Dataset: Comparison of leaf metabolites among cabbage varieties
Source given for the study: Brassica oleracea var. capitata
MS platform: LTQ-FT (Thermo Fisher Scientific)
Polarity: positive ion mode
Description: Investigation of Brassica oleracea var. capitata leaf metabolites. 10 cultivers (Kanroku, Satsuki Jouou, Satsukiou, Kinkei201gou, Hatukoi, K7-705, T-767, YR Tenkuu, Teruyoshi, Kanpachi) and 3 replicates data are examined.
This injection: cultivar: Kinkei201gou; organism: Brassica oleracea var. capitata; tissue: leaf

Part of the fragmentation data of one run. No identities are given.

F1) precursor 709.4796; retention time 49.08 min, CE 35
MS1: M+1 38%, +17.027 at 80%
352.224: 4%
354.172: 3%
432.356: 3%
483.487: 2%
510.430: 5%
541.267: 8%
596.188: 10%
597.446: 100%
611.453: 5%
619.925: 3%
629.205: 4%
667.878: 4%
690.967: 5%
691.708: 5%

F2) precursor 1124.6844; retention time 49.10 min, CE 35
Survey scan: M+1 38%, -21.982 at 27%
863.483: 3%
994.594: 8%
995.611: 8%
1037.692: 4%
1038.653: 4%
1065.646: 100%
1066.631: 86%
1095.620: 3%
1096.656: 4%
1105.691: 23%
1106.640: 23%

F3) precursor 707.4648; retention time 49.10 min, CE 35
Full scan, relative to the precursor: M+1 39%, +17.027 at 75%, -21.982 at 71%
539.589: 2%
595.493: 100%
613.467: 5%
689.204: 3%

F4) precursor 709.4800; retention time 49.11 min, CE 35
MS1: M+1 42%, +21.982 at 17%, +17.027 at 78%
430.918: 3%
484.166: 3%
539.601: 4%
561.144: 4%
596.337: 18%
597.525: 100%
602.197: 3%
611.493: 5%
612.481: 4%
615.496: 7%
629.432: 3%
672.896: 4%
690.699: 4%
691.591: 11%

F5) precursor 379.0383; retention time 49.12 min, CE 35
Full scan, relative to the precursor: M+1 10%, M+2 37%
310.009: 29%
310.993: 100%

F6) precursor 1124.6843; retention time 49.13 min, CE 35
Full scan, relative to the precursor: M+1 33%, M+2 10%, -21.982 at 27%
863.597: 2%
994.583: 5%
995.648: 7%
1037.692: 3%
1038.652: 4%
1065.677: 83%
1066.632: 100%
1095.622: 3%
1096.694: 4%
1105.666: 18%
1106.664: 26%

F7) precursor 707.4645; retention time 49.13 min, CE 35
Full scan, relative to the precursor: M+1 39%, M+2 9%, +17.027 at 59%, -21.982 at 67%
279.349: 2%
327.261: 2%
451.458: 3%
497.397: 2%
577.352: 5%
595.533: 100%
606.176: 4%
613.669: 7%
624.685: 3%
660.385: 2%
690.355: 3%

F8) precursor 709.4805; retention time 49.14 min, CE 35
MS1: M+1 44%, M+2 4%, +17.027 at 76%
341.359: 2%
395.444: 2%
397.068: 3%
423.317: 4%
505.166: 2%
537.430: 3%
551.335: 3%
596.072: 23%
596.891: 19%
597.585: 100%
611.175: 3%
619.648: 6%
648.156: 5%
691.450: 8%

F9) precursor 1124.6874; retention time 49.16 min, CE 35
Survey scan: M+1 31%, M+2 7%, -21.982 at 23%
864.518: 2%
994.569: 7%
995.674: 6%
1037.642: 3%
1038.631: 4%
1065.684: 100%
1066.622: 86%
1095.525: 3%
1096.579: 4%
1105.661: 23%
1106.636: 22%

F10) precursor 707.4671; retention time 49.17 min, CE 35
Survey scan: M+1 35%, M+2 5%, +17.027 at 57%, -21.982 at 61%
363.158: 3%
448.513: 2%
493.386: 3%
539.152: 3%
559.251: 2%
591.282: 2%
595.518: 100%
608.970: 3%
613.448: 6%
627.608: 3%
689.404: 5%

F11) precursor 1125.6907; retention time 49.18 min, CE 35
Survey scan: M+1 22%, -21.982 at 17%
864.726: 2%
995.609: 7%
996.637: 8%
1038.504: 3%
1039.610: 3%
1066.150: 24%
1066.887: 100%
1067.721: 90%
1096.617: 3%
1097.663: 6%
1106.622: 23%
1107.624: 29%

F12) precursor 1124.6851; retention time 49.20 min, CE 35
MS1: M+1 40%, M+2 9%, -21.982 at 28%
863.540: 3%
994.625: 7%
995.627: 5%
1037.593: 4%
1038.648: 4%
1065.641: 100%
1066.654: 90%
1095.627: 3%
1096.647: 3%
1105.638: 23%
1106.647: 20%

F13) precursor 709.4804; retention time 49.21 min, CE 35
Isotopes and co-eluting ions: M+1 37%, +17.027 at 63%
245.970: 2%
329.144: 3%
415.347: 4%
427.365: 3%
443.076: 2%
523.293: 3%
574.314: 3%
577.131: 4%
596.370: 8%
597.527: 100%
613.729: 4%
620.645: 3%
690.824: 6%
691.573: 4%

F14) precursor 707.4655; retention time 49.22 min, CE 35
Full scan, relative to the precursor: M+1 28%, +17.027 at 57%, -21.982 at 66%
451.267: 3%
473.352: 2%
521.241: 6%
573.395: 2%
595.445: 100%
613.229: 3%
613.909: 2%
675.630: 2%
689.199: 4%

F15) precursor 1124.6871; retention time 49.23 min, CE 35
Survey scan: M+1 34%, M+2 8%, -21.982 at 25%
863.630: 2%
994.529: 8%
995.657: 7%
1037.634: 3%
1038.699: 4%
1065.679: 100%
1066.635: 96%
1095.650: 3%
1096.599: 4%
1105.659: 22%
1106.673: 22%

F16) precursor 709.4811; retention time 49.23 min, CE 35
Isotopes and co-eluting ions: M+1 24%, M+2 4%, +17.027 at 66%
293.294: 6%
317.300: 4%
327.016: 3%
392.386: 4%
423.942: 3%
476.376: 3%
500.313: 6%
596.248: 17%
597.405: 100%
611.470: 4%
620.600: 3%
631.429: 3%
690.810: 3%
691.598: 4%

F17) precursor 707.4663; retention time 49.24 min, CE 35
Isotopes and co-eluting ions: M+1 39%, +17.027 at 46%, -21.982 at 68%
307.047: 3%
329.407: 4%
364.391: 2%
425.196: 2%
469.460: 3%
503.519: 6%
521.538: 8%
539.431: 4%
546.759: 2%
573.462: 8%
577.451: 3%
595.480: 100%
612.815: 4%
689.447: 8%

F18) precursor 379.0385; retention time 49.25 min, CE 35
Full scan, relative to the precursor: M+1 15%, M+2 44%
310.007: 31%
310.949: 100%

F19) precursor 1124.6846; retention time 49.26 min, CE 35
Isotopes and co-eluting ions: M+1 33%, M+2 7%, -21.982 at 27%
994.615: 3%
995.619: 7%
1038.730: 3%
1065.628: 50%
1066.608: 100%
1096.596: 4%
1105.829: 15%
1106.673: 21%

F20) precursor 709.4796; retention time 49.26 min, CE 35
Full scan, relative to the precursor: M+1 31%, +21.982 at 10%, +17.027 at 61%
365.421: 4%
443.696: 5%
452.974: 7%
500.324: 6%
508.287: 5%
510.506: 8%
523.361: 5%
582.703: 4%
583.356: 4%
596.485: 47%
597.517: 100%
638.114: 7%
677.793: 4%
693.250: 6%

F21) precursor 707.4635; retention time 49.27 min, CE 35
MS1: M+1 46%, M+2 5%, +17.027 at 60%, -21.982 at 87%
225.189: 2%
282.964: 2%
351.311: 3%
426.165: 2%
469.361: 3%
498.475: 4%
509.006: 2%
519.461: 3%
539.537: 3%
559.740: 4%
595.429: 100%
609.031: 3%
613.425: 4%
688.833: 4%

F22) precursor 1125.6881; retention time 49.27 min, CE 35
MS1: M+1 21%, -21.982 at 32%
995.591: 6%
996.552: 6%
1038.490: 3%
1039.610: 3%
1066.597: 80%
1067.630: 100%
1096.635: 3%
1097.615: 4%
1106.597: 17%
1107.647: 25%

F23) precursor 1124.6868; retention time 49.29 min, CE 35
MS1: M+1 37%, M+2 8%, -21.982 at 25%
864.478: 3%
994.612: 5%
995.659: 8%
1037.641: 2%
1038.648: 4%
1065.643: 57%
1066.655: 100%
1095.630: 3%
1096.735: 3%
1105.728: 15%
1106.667: 24%

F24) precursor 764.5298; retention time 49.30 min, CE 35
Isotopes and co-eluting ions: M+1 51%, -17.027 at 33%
334.704: 11%
567.577: 23%
584.936: 12%
585.539: 100%
622.533: 9%
634.358: 12%
651.477: 53%
652.353: 65%
665.847: 10%
705.715: 15%
729.397: 15%
731.297: 21%
745.054: 9%
746.386: 25%

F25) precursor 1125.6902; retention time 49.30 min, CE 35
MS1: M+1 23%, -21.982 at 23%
995.521: 5%
996.597: 9%
1038.680: 3%
1039.666: 3%
1063.712: 3%
1066.061: 12%
1066.837: 69%
1067.685: 100%
1096.546: 2%
1097.652: 4%
1106.650: 13%
1107.619: 31%

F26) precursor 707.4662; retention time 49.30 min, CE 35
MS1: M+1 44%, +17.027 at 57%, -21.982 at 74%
421.513: 3%
447.337: 3%
469.149: 2%
498.892: 3%
521.475: 4%
539.364: 2%
573.599: 3%
577.589: 4%
595.531: 100%
609.397: 3%
613.380: 5%
675.466: 5%
688.639: 4%

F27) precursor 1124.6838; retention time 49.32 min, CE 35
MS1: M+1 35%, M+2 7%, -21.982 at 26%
864.633: 2%
994.670: 7%
995.645: 6%
1037.664: 3%
1038.620: 3%
1065.670: 77%
1066.641: 100%
1095.652: 3%
1096.616: 4%
1105.643: 18%
1106.617: 23%

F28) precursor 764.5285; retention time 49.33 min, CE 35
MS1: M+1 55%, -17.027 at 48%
333.185: 13%
517.587: 4%
559.436: 4%
567.390: 13%
585.488: 100%
620.541: 4%
622.378: 11%
623.416: 5%
651.558: 28%
652.432: 41%
680.843: 5%
729.291: 11%
745.410: 13%
746.709: 5%

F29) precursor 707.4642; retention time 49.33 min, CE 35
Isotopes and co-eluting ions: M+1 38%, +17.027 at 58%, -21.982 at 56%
351.290: 2%
411.166: 2%
451.131: 4%
521.323: 7%
573.331: 3%
577.373: 4%
588.341: 2%
595.523: 100%
613.675: 7%
653.282: 2%
671.469: 3%
688.493: 2%

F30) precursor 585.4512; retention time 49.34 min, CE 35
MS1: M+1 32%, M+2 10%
307.189: 6%
309.324: 6%
395.439: 6%
461.385: 8%
473.377: 7%
475.331: 23%
493.477: 53%
501.412: 10%
511.460: 27%
515.438: 6%
529.397: 9%
531.555: 6%
549.431: 6%
567.439: 100%
